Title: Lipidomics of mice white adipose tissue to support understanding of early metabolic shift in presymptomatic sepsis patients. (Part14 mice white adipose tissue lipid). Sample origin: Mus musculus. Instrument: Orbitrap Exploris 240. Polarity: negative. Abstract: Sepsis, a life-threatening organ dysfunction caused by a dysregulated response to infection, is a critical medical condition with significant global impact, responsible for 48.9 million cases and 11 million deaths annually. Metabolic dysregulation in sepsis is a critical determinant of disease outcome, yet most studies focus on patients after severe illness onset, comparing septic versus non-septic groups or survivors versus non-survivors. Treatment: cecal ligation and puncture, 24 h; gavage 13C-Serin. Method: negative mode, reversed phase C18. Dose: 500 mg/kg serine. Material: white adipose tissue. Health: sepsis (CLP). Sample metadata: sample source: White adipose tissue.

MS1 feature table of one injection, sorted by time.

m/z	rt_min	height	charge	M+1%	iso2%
1447.963	15.65	1.7e5	1	88	-
492.109	15.66	1.6e5	-	-	-
1451.996	15.69	6.9e5	1	94	43
502.138	15.69	2.5e5	1	25	63
1473.977	15.69	2.2e5	1	89	-
494.106	15.69	1.5e5	-	-	-
261.892	15.70	3.1e5	-	-	-
263.889	15.70	2.3e5	-	-	-
1478.011	15.73	2.0e5	1	91	43
1375.964	15.85	1.5e5	1	104	51
1401.979	15.86	6.2e5	1	84	41
1423.962	15.86	1.8e5	1	92	-
1427.995	15.88	7.2e5	1	80	40
1449.977	15.88	2.1e5	1	82	-
1454.011	15.91	3.9e5	1	85	42
1403.995	16.11	8.2e5	1	88	42
1430.011	16.11	3.3e5	1	84	40
1425.977	16.11	2.8e5	1	81	47
1451.993	16.11	1.3e5	1	60	-
303.939	16.64	1.3e5	-	-	-
303.939	19.31	1.3e5	-	-	-
323.909	19.94	1.3e5	-	-	-
469.913	20.44	1.5e5	-	-	-
401.925	20.51	1.7e5	-	-	-
394.891	20.52	1.3e5	-	-	-
333.938	20.65	2.3e5	-	-	-
265.951	20.68	1.9e5	-	-	-
605.888	20.72	1.4e5	-	-	-
537.901	20.84	1.3e5	-	-	-
367.906	20.93	2.2e5	-	-	-
435.894	20.95	1.3e5	-	-	-
306.919	20.98	3.3e5	-	-	-
238.932	20.98	2.9e5	-	-	-
442.894	20.98	2.2e5	-	-	-
374.906	20.98	2.2e5	-	-	-
714.843	20.98	1.6e5	-	-	-
510.881	20.99	2.8e5	-	-	-
578.869	20.99	2.6e5	-	-	-
646.856	20.99	2.1e5	-	-	-
782.830	20.99	1.3e5	-	-	-
352.912	20.99	1.3e5	-	-	-
371.901	21.00	4.9e5	-	-	-
439.888	21.00	3.8e5	-	-	-
643.850	21.00	3.1e5	-	-	-
507.875	21.00	3.1e5	-	-	-
847.812	21.00	1.5e5	-	-	-
488.828	21.00	1.4e5	-	-	-
860.847	21.01	3.3e5	-	-	-
343.995	21.01	2.7e5	-	-	-
711.837	21.01	2.6e5	-	-	-
575.863	21.01	2.2e5	-	-	-
779.824	21.01	2.2e5	1	62	-
928.835	21.01	1.7e5	-	-	-
915.799	21.01	1.5e5	-	-	-
656.885	21.02	7.2e5	1	12	-
604.871	21.02	5.0e5	-	-	-
724.872	21.02	4.8e5	1	23	-
792.859	21.02	4.4e5	1	14	-
536.884	21.02	4.2e5	-	-	-
634.890	21.02	4.0e5	1	24	16
740.846	21.02	3.9e5	-	-	-
498.915	21.02	3.8e5	1	18	12
672.859	21.02	3.6e5	-	-	-
808.833	21.02	3.4e5	-	-	-
203.087	21.02	3.3e5	-	-	-
468.896	21.02	3.2e5	-	-	-
854.829	21.02	3.1e5	-	-	-
702.877	21.02	2.7e5	1	30	19
876.820	21.02	2.6e5	1	30	-
944.808	21.02	2.1e5	-	-	-
922.815	21.02	1.9e5	-	-	-
838.853	21.02	1.8e5	1	38	-
990.804	21.02	1.7e5	-	-	-
226.966	21.03	8.6e5	1	15	-
294.953	21.03	8.6e5	1	17	-
566.903	21.03	3.9e5	1	25	21
430.928	21.03	3.6e5	-	-	-
786.841	21.03	3.5e5	1	33	-
718.854	21.03	3.5e5	1	21	-
770.865	21.03	2.1e5	1	30	24
870.802	21.03	1.5e5	1	33	-
938.792	21.03	1.5e5	1	36	-
400.909	21.03	1.5e5	-	-	-
696.861	21.03	1.4e5	-	-	-
628.873	21.03	1.3e5	-	-	-
514.893	21.04	6.1e5	1	10	-
582.880	21.04	5.3e5	1	15	-
650.867	21.04	5.3e5	1	16	8
446.905	21.04	4.2e5	-	-	-
734.828	21.04	2.3e5	1	24	21
802.816	21.04	1.9e5	-	-	-
798.808	21.04	1.4e5	-	-	-
310.931	21.05	4.1e5	-	-	-
666.841	21.05	1.9e5	-	-	-
378.918	21.07	6.4e5	-	-	-
598.854	21.07	1.8e5	-	-	-
492.898	21.07	1.5e5	-	-	-
530.867	21.08	1.4e5	-	-	-
644.850	21.09	1.7e5	1	19	-
712.837	21.09	1.5e5	-	-	-
242.943	21.10	5.3e5	-	-	-
254.917	21.10	1.5e5	-	-	-
424.911	21.12	1.4e5	-	-	-
420.841	21.13	2.1e5	-	-	-
660.709	21.15	4.0e5	-	-	-
205.988	21.15	3.6e5	-	-	-
469.781	21.15	2.6e5	-	-	-
576.863	21.17	2.0e5	-	-	-
272.959	21.18	1.3e5	-	-	-
227.894	21.19	4.3e5	-	-	-
352.853	21.19	3.5e5	-	-	-
231.932	21.19	3.0e5	-	-	-
618.786	21.19	1.6e5	-	-	-
307.936	21.19	1.4e5	-	-	-
508.876	21.20	2.7e5	-	-	-
638.834	21.24	1.7e5	1	13	-
554.869	21.24	1.4e5	1	20	-
